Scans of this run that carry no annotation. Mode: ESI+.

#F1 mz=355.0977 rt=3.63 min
(168.0516;27)
(186.0442;24)
(187.0512;17)
(200.0601;26)
(229.0548;26)
(243.0705;71)
(244.0773;53)
(257.0863;45)
(259.1026;74)
(305.0566;100)

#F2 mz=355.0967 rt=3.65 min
(155.9855;23)
(168.0524;37)
(186.0434;48)
(200.0611;35)
(229.0533;30)
(243.0702;80)
(244.0768;60)
(257.0864;53)
(259.1024;96)
(305.0568;100)

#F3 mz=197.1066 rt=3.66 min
(72.8985;11)
(98.0262;11)
(98.9416;100)
(116.9558;41)
(132.9295;25)
(134.9688;23)
(150.9435;20)
(152.9809;12)
(154.0477;29)
(197.1066;8)

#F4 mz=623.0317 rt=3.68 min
(331.9431;12)
(393.9628;23)
(413.9701;15)
(415.9647;13)
(455.9824;18)
(475.9895;22)
(477.9848;38)
(540.0038;96)
(558.0145;31)
(623.0313;100)

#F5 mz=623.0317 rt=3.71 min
(331.9429;13)
(393.9627;24)
(413.9692;14)
(415.9662;13)
(455.9831;20)
(475.9886;21)
(477.9848;38)
(540.0036;94)
(558.0148;31)
(623.0313;100)

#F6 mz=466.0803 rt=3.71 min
(154.0341;20)
(155.0425;51)
(155.9853;100)
(156.0513;84)
(156.9912;13)
(218.0036;16)
(243.0709;20)
(246.0947;17)
(310.0596;51)
(466.0807;76)

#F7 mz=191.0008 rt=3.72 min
(78.9842;9)
(98.9419;29)
(112.9606;12)
(115.0238;8)
(116.9562;15)
(130.9736;21)
(148.9851;17)
(165.0443;46)
(178.0548;19)
(189.0473;100)

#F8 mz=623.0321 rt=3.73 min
(331.9417;11)
(393.9627;21)
(413.9696;13)
(415.9653;12)
(455.9819;20)
(475.9897;21)
(477.9851;35)
(540.0037;92)
(558.0153;31)
(623.0315;100)

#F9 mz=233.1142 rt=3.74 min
(91.0193;44)
(155.0596;26)
(178.0545;32)
(191.0634;79)
(203.0648;89)
(204.0718;66)
(205.0794;49)
(217.0812;41)
(218.0893;100)
(233.1144;51)

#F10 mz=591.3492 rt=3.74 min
(91.0191;2)
(105.0374;3)
(117.0386;3)
(155.0598;1)
(191.0638;3)
(233.1139;18)
(234.1182;3)
(278.1756;100)
(279.1789;22)
(280.1810;2)

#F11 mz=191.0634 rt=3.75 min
(98.9423;2)
(115.0229;3)
(130.9720;1)
(152.0366;3)
(165.0450;31)
(166.0483;3)
(176.0401;2)
(178.0542;6)
(189.0477;57)
(191.0632;100)

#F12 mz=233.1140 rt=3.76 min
(91.0191;42)
(117.0389;32)
(178.0545;36)
(191.0634;80)
(203.0646;100)
(204.0716;69)
(205.0796;56)
(217.0815;51)
(218.0890;100)
(233.1138;48)

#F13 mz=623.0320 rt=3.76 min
(393.9626;20)
(413.9704;12)
(415.9647;12)
(455.9815;17)
(475.9882;20)
(477.9847;34)
(540.0032;90)
(541.0069;10)
(558.0153;30)
(623.0316;100)

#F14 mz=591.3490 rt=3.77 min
(91.0192;1)
(105.0371;3)
(117.0389;2)
(155.0589;1)
(191.0630;2)
(233.1143;18)
(234.1170;4)
(278.1754;100)
(279.1792;21)
(280.1823;2)

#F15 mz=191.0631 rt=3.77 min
(98.9412;3)
(115.0222;3)
(130.9733;1)
(152.0353;3)
(165.0448;30)
(166.0479;5)
(176.0383;1)
(178.0548;5)
(189.0475;65)
(191.0633;100)

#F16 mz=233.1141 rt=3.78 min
(91.0192;44)
(117.0389;30)
(178.0542;35)
(191.0633;89)
(203.0646;96)
(204.0716;69)
(205.0796;54)
(217.0817;48)
(218.0894;100)
(233.1138;46)

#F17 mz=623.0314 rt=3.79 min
(331.9417;11)
(393.9626;20)
(413.9702;13)
(415.9655;12)
(455.9827;17)
(475.9887;21)
(477.9850;34)
(540.0035;91)
(558.0145;28)
(623.0315;100)

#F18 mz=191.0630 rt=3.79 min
(98.9410;2)
(115.0229;3)
(152.0360;3)
(165.0449;30)
(166.0489;4)
(176.0372;1)
(178.0541;6)
(187.0296;1)
(189.0476;63)
(191.0632;100)

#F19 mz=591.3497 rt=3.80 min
(91.0191;2)
(105.0375;2)
(117.0391;3)
(155.0598;1)
(191.0633;2)
(233.1145;17)
(234.1178;4)
(278.1758;100)
(279.1791;20)
(280.1821;2)

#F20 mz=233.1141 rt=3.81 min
(91.0193;43)
(117.0391;31)
(178.0544;37)
(191.0633;82)
(203.0648;97)
(204.0719;66)
(205.0793;50)
(217.0818;47)
(218.0893;100)
(233.1141;48)

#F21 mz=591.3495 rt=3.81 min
(91.0192;2)
(105.0366;2)
(117.0390;3)
(155.0589;1)
(191.0636;2)
(233.1144;18)
(234.1179;3)
(278.1756;100)
(279.1790;22)
(280.1830;2)

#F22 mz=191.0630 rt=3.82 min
(98.9412;4)
(115.0234;2)
(152.0359;3)
(163.0284;1)
(165.0453;39)
(166.0491;6)
(176.0400;2)
(178.0543;7)
(189.0478;64)
(191.0630;100)

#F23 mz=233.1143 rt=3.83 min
(91.0191;45)
(105.0370;29)
(178.0543;37)
(191.0630;81)
(203.0649;100)
(204.0718;69)
(205.0797;49)
(217.0822;51)
(218.0891;97)
(233.1144;43)

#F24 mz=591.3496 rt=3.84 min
(91.0191;2)
(105.0366;2)
(117.0389;3)
(155.0592;1)
(191.0641;2)
(233.1143;17)
(234.1179;4)
(278.1757;100)
(279.1787;21)
(280.1826;2)

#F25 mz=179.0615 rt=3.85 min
(98.9419;40)
(116.9546;22)
(134.9674;7)
(151.0272;4)
(152.0366;36)
(153.0405;11)
(169.0389;4)
(176.0383;18)
(177.0467;33)
(179.0594;100)

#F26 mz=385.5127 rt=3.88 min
(130.9725;9)
(148.9840;9)
(155.9864;8)
(214.0784;9)
(222.9471;9)
(229.0885;100)
(230.0960;87)
(231.1049;53)
(232.1115;8)
(293.0597;12)

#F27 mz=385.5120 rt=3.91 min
(130.9737;5)
(153.0501;5)
(155.9853;9)
(167.0012;5)
(229.0903;100)
(230.0977;78)
(231.1044;47)
(232.1077;4)
(293.0532;7)
(320.1396;4)

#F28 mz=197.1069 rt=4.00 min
(70.9182;11)
(72.8995;9)
(98.0262;8)
(98.9419;100)
(116.9553;47)
(132.9294;17)
(134.9684;28)
(150.9415;33)
(152.9797;10)
(154.0472;19)

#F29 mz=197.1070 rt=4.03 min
(98.0260;9)
(98.9417;100)
(116.9542;28)
(124.0809;8)
(132.9304;10)
(134.9682;20)
(150.9443;15)
(153.0393;7)
(154.0482;15)
(197.1061;8)

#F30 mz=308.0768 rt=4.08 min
(148.9853;8)
(152.9200;7)
(156.0499;10)
(160.9810;7)
(170.9306;8)
(210.0674;7)
(238.0701;11)
(268.0806;8)
(282.0604;8)
(308.0765;100)

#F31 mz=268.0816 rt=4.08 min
(98.9419;10)
(116.9524;4)
(130.9727;21)
(148.9851;14)
(184.0897;85)
(185.0916;10)
(190.9995;6)
(212.0876;52)
(213.0909;8)
(268.0812;100)

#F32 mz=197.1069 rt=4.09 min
(70.0261;13)
(70.9188;8)
(98.0236;12)
(98.9415;100)
(116.9544;39)
(132.9303;18)
(134.9693;11)
(150.9415;25)
(152.9811;12)
(154.0478;14)

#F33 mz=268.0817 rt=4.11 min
(98.9416;8)
(112.9581;18)
(130.9722;26)
(148.9433;7)
(148.9844;22)
(184.0898;96)
(185.0906;11)
(212.0872;75)
(213.0917;13)
(268.0814;100)

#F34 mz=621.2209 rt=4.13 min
(322.0932;100)
(323.0966;19)
(324.0988;2)
(393.9635;1)
(455.9818;1)
(475.9892;1)
(477.9847;2)
(540.0035;6)
(558.0150;2)

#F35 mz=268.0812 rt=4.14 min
(156.0553;4)
(168.0550;2)
(183.0819;1)
(184.0893;94)
(185.0928;13)
(196.0904;3)
(212.0868;68)
(213.0905;8)
(240.0843;2)
(268.0811;100)

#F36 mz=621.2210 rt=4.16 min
(322.0934;100)
(323.0967;18)
(324.0993;2)
(393.9631;1)
(455.9828;1)
(475.9897;1)
(477.9846;2)
(540.0040;6)
(558.0140;2)

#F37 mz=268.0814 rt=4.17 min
(130.9728;2)
(156.0546;4)
(168.0545;1)
(184.0894;93)
(185.0927;12)
(196.0916;3)
(212.0870;69)
(213.0904;9)
(240.0851;2)
(268.0815;100)

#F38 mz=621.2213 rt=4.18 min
(322.0934;100)
(323.0966;18)
(324.0995;2)
(393.9628;2)
(413.9695;1)
(455.9822;1)
(475.9888;2)
(477.9850;3)
(540.0035;8)
(558.0160;3)

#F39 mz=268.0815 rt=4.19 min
(98.9415;3)
(130.9725;3)
(156.0550;4)
(184.0892;100)
(185.0924;14)
(196.0884;4)
(212.0871;72)
(213.0907;9)
(240.0852;3)
(268.0814;96)

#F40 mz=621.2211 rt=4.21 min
(322.0930;94)
(323.0964;18)
(393.9617;23)
(413.9695;14)
(415.9647;14)
(455.9813;20)
(475.9883;22)
(477.9843;39)
(540.0030;100)
(558.0142;32)

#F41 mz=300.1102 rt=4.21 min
(184.0893;10)
(185.0925;1)
(212.0870;16)
(213.0916;3)
(240.0825;1)
(268.0812;100)
(269.0851;15)
(270.0870;2)
(286.0925;7)

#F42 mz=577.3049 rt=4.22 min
(105.0377;4)
(117.0395;3)
(148.9862;2)
(191.0638;4)
(233.1130;23)
(234.1194;6)
(278.1751;100)
(279.1814;24)
(280.1790;3)
(322.0926;5)

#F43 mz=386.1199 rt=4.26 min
(108.0124;5)
(155.9858;9)
(157.0219;7)
(215.0734;9)
(229.0902;100)
(230.0960;41)
(231.1048;41)
(232.1089;6)
(293.0567;6)
(386.1193;29)

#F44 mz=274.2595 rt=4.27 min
(91.0190;15)
(98.9420;17)
(105.0381;17)
(117.0378;21)
(155.0596;13)
(191.0638;36)
(203.0637;19)
(218.0888;18)
(256.2461;24)
(274.2586;100)

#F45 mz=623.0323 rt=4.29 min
(331.9426;14)
(393.9623;23)
(413.9696;13)
(415.9654;13)
(455.9818;20)
(475.9893;21)
(477.9858;35)
(540.0035;94)
(558.0145;31)
(623.0317;100)

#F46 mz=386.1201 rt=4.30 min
(106.0320;6)
(108.0120;6)
(157.0229;8)
(202.0763;6)
(215.0736;14)
(229.0898;100)
(230.0955;44)
(231.1046;35)
(320.1391;6)
(386.1201;26)

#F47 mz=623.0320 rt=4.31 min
(331.9426;13)
(393.9625;25)
(413.9707;15)
(455.9825;20)
(475.9898;23)
(477.9849;39)
(540.0039;100)
(541.0067;14)
(558.0145;31)
(623.0316;97)

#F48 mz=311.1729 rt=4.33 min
(98.9406;7)
(108.0129;11)
(111.0111;12)
(153.0292;23)
(156.0526;7)
(181.1005;7)
(191.0846;10)
(209.0973;100)
(210.1002;15)
(237.0959;8)

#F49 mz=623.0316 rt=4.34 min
(331.9426;12)
(393.9625;24)
(413.9693;15)
(415.9654;12)
(455.9820;19)
(475.9895;22)
(477.9852;36)
(540.0032;95)
(558.0146;30)
(623.0310;100)

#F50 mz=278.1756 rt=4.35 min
(91.0195;58)
(105.0367;82)
(117.0391;58)
(155.0592;39)
(179.0623;44)
(191.0633;100)
(192.0688;34)
(205.0801;66)
(218.0895;81)
(233.1130;68)

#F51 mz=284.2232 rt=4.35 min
(117.0395;72)
(128.0319;19)
(129.0399;60)
(130.9702;20)
(131.0565;22)
(143.0581;100)
(155.0585;20)
(171.0955;21)
(197.1103;42)
(284.2233;32)

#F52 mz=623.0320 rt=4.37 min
(331.9421;11)
(393.9627;19)
(413.9697;14)
(415.9653;12)
(455.9825;18)
(475.9897;20)
(477.9850;34)
(540.0038;91)
(558.0142;29)
(623.0316;100)

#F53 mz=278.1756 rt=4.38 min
(91.0194;36)
(105.0369;52)
(117.0388;56)
(155.0592;39)
(179.0607;35)
(191.0639;100)
(203.0639;34)
(205.0799;49)
(218.0894;68)
(233.1147;51)

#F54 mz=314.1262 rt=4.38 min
(184.0895;5)
(212.0872;10)
(213.0907;2)
(268.0815;100)
(269.0849;17)
(270.0879;2)
(286.0935;6)
(287.0966;1)

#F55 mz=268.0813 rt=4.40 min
(156.0550;4)
(168.0564;2)
(184.0894;95)
(185.0928;13)
(196.0905;3)
(212.0871;66)
(213.0904;10)
(240.0846;2)
(268.0815;100)

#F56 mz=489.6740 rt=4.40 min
(268.0817;12)
(314.0740;13)
(319.0854;9)
(328.0905;35)
(329.0929;3)
(333.1017;32)
(334.1024;3)
(342.1068;100)
(343.1097;11)
(489.6733;11)

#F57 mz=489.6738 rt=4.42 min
(268.0817;12)
(314.0742;14)
(319.0854;8)
(328.0907;34)
(329.0937;3)
(333.1017;32)
(334.1015;3)
(342.1068;100)
(343.1096;11)
(489.6733;11)

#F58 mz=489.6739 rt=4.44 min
(268.0817;12)
(314.0739;13)
(319.0855;9)
(328.0908;35)
(329.0934;3)
(333.1017;31)
(334.1016;3)
(342.1068;100)
(343.1097;11)
(489.6736;10)

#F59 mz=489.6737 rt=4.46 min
(268.0818;13)
(314.0740;14)
(319.0850;8)
(328.0904;36)
(329.0931;3)
(333.1016;31)
(334.1010;3)
(342.1067;100)
(343.1092;11)
(489.6738;10)

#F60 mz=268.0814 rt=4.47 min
(156.0554;4)
(168.0561;2)
(169.0635;1)
(184.0893;100)
(185.0928;14)
(196.0911;3)
(212.0869;67)
(213.0901;10)
(240.0835;3)
(268.0813;96)

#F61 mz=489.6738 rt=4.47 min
(268.0817;13)
(314.0743;16)
(319.0861;6)
(328.0902;38)
(329.0937;4)
(333.1017;27)
(342.1067;100)
(343.1100;10)
(430.1116;5)
(489.6731;8)

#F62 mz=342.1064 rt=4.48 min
(212.0895;9)
(268.0809;100)
(269.0858;16)
(270.0866;4)
(286.0953;9)
(314.0737;8)
(316.0749;6)
(328.0914;7)
(334.0835;8)
(342.1052;10)

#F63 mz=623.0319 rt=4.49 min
(331.9429;13)
(393.9619;23)
(413.9697;13)
(415.9649;15)
(455.9827;19)
(475.9893;22)
(477.9853;40)
(540.0031;95)
(558.0152;31)
(623.0312;100)

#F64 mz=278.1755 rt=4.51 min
(91.0188;43)
(105.0368;50)
(117.0384;62)
(155.0590;31)
(191.0635;100)
(203.0649;34)
(204.0727;32)
(205.0803;53)
(218.0892;64)
(233.1151;61)

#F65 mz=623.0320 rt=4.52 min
(331.9424;13)
(393.9624;22)
(413.9694;14)
(455.9813;18)
(475.9886;22)
(477.9839;34)
(540.0035;92)
(541.0063;12)
(558.0145;31)
(623.0316;100)

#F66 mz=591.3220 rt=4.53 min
(91.0189;4)
(191.0621;3)
(233.1144;19)
(234.1184;6)
(268.0815;3)
(278.1754;100)
(279.1784;21)
(280.1867;3)
(336.1089;12)
(337.1139;4)

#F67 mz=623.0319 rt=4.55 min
(331.9431;13)
(393.9632;23)
(413.9701;15)
(415.9640;14)
(455.9826;20)
(475.9891;23)
(477.9847;36)
(540.0040;100)
(558.0152;32)
(623.0317;97)

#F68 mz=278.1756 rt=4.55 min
(91.0188;54)
(105.0371;63)
(117.0391;59)
(155.0591;44)
(179.0605;32)
(191.0637;100)
(204.0724;37)
(205.0804;66)
(218.0899;75)
(233.1145;68)

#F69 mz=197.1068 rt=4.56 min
(70.0269;13)
(72.8985;8)
(95.0145;24)
(98.9417;100)
(116.9554;40)
(120.9986;19)
(132.9293;15)
(134.9675;20)
(150.9429;24)
(169.1082;7)

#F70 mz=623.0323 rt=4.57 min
(331.9424;11)
(393.9630;24)
(413.9696;15)
(415.9665;14)
(455.9826;19)
(475.9886;21)
(477.9851;36)
(540.0039;92)
(558.0149;32)
(623.0320;100)

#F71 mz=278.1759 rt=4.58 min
(91.0193;51)
(105.0366;62)
(117.0388;76)
(155.0591;35)
(191.0632;100)
(203.0640;34)
(204.0721;45)
(205.0805;51)
(218.0895;82)
(233.1138;68)

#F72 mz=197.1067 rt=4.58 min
(95.0148;24)
(98.0272;11)
(98.9422;100)
(114.9166;9)
(116.9555;30)
(120.9998;21)
(132.9292;23)
(134.9676;22)
(150.9423;27)
(154.0470;29)

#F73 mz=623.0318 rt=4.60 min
(331.9427;11)
(393.9632;23)
(413.9698;14)
(415.9661;13)
(455.9824;19)
(475.9895;22)
(477.9849;36)
(540.0036;90)
(558.0149;32)
(623.0320;100)

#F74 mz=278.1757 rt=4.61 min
(91.0191;51)
(105.0368;47)
(117.0387;72)
(155.0595;43)
(178.0538;34)
(179.0617;36)
(191.0631;100)
(205.0798;49)
(218.0900;78)
(233.1148;63)

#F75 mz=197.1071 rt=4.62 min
(71.9126;11)
(98.9424;100)
(116.9557;48)
(132.9297;29)
(134.9675;21)
(142.9246;9)
(150.9408;23)
(153.0388;9)
(154.0473;18)
(169.1107;9)

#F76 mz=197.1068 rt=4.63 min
(70.0258;26)
(71.9141;10)
(98.9414;100)
(116.9557;43)
(120.9988;10)
(132.9303;19)
(134.9679;27)
(150.9448;17)
(152.9809;17)
(154.0477;27)

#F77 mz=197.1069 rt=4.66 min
(98.0254;14)
(98.9417;100)
(116.9553;40)
(132.9284;13)
(134.9670;21)
(150.9424;26)
(154.0470;25)
(155.0556;9)
(169.1080;9)
(197.1059;10)

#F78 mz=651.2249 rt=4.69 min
(336.1099;72)
(337.0946;100)
(338.0981;22)
(339.0997;2)

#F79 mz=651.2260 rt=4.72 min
(336.1096;100)
(337.0944;98)
(338.0983;19)
(339.0973;2)

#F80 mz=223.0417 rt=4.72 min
(98.9404;27)
(105.0003;23)
(130.9730;27)
(142.9629;31)
(145.9520;40)
(160.9765;90)
(190.9771;70)
(196.9903;34)
(207.0113;100)
(208.9911;91)

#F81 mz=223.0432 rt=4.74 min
(98.9414;14)
(160.9767;20)
(164.9604;8)
(169.0080;24)
(180.9581;11)
(190.9783;50)
(207.0108;59)
(208.9913;100)
(209.9900;25)
(214.9672;13)

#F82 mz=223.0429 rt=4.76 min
(98.9435;16)
(127.9403;13)
(145.9538;14)
(146.9476;13)
(160.9752;23)
(169.0101;31)
(190.9791;43)
(207.0123;92)
(208.9914;100)
(209.9944;18)

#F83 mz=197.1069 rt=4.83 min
(70.0269;6)
(98.0242;6)
(98.9414;100)
(116.9545;49)
(132.9294;25)
(134.9685;17)
(150.9410;22)
(152.9824;6)
(154.0480;17)
(195.0948;6)

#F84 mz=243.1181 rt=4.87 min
(98.0254;11)
(98.9417;100)
(102.9348;7)
(116.9544;32)
(120.0505;16)
(134.9676;21)
(152.9823;18)
(154.0485;11)
(185.9754;5)
(243.1159;6)

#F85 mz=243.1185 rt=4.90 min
(98.0261;6)
(98.9419;100)
(116.9554;40)
(120.0509;23)
(120.9502;6)
(124.0561;5)
(134.9674;33)
(152.9822;14)
(154.0473;19)
(243.1177;10)

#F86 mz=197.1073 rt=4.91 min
(72.0426;8)
(98.0263;8)
(98.9416;100)
(116.9544;27)
(124.0816;7)
(132.9286;25)
(134.9694;17)
(150.9435;27)
(152.9822;12)
(154.0462;17)

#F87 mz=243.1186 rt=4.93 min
(70.0261;10)
(98.9415;100)
(103.0213;11)
(116.9550;48)
(120.0494;18)
(130.9710;5)
(134.9697;11)
(152.9803;8)
(153.0380;5)
(154.0483;8)

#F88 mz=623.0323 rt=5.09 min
(331.9427;14)
(393.9630;25)
(413.9696;16)
(415.9667;15)
(455.9822;22)
(475.9896;21)
(477.9852;38)
(540.0040;99)
(558.0146;33)
(623.0316;100)

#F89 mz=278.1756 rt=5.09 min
(91.0191;40)
(105.0372;42)
(117.0388;58)
(129.0401;27)
(178.0546;28)
(179.0607;36)
(191.0630;100)
(205.0795;37)
(218.0904;51)
(233.1131;70)

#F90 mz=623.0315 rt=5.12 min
(331.9431;13)
(393.9634;23)
(413.9696;15)
(415.9660;13)
(455.9833;19)
(475.9892;23)
(477.9848;38)
(540.0034;94)
(558.0139;32)
(623.0316;100)

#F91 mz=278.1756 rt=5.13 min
(91.0196;52)
(105.0366;52)
(117.0389;55)
(129.0403;36)
(155.0590;36)
(191.0637;100)
(203.0652;31)
(205.0796;47)
(218.0887;61)
(233.1140;44)

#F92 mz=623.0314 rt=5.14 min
(331.9432;13)
(393.9633;23)
(413.9716;13)
(415.9669;13)
(455.9821;17)
(475.9893;23)
(477.9854;35)
(540.0037;89)
(558.0146;31)
(623.0320;100)

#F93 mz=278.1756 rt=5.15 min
(91.0188;58)
(105.0368;57)
(117.0388;85)
(155.0611;40)
(179.0622;55)
(191.0630;100)
(204.0724;46)
(205.0802;70)
(218.0892;92)
(233.1153;74)

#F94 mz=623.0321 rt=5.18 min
(393.9623;21)
(413.9694;13)
(415.9660;11)
(455.9808;18)
(475.9883;19)
(477.9852;32)
(540.0035;86)
(541.0063;11)
(558.0136;26)
(623.0314;100)

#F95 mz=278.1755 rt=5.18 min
(91.0186;41)
(105.0375;49)
(117.0390;41)
(129.0405;29)
(155.0593;31)
(191.0638;100)
(203.0636;34)
(205.0801;48)
(218.0890;76)
(233.1145;73)

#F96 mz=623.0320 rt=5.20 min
(331.9426;14)
(393.9630;26)
(413.9695;16)
(415.9659;14)
(455.9825;21)
(475.9896;23)
(477.9854;39)
(540.0036;100)
(558.0144;34)
(623.0319;100)

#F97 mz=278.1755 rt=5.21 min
(91.0194;47)
(105.0365;46)
(117.0384;48)
(179.0607;40)
(191.0637;100)
(203.0648;36)
(204.0705;41)
(205.0805;56)
(218.0890;69)
(233.1145;78)

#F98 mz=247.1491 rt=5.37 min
(120.0523;18)
(123.0553;5)
(124.0569;100)
(148.0591;22)
(153.0405;6)
(154.0493;12)
(165.0893;7)

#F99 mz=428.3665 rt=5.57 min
(83.0488;4)
(104.9601;6)
(121.0695;3)
(309.2644;100)
(310.2727;18)
(428.3657;8)

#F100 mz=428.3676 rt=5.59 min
(104.9594;5)
(109.0679;4)
(309.2665;100)
(310.2691;18)
(428.3667;11)

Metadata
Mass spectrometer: impact HD
Run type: pooled QC
Project: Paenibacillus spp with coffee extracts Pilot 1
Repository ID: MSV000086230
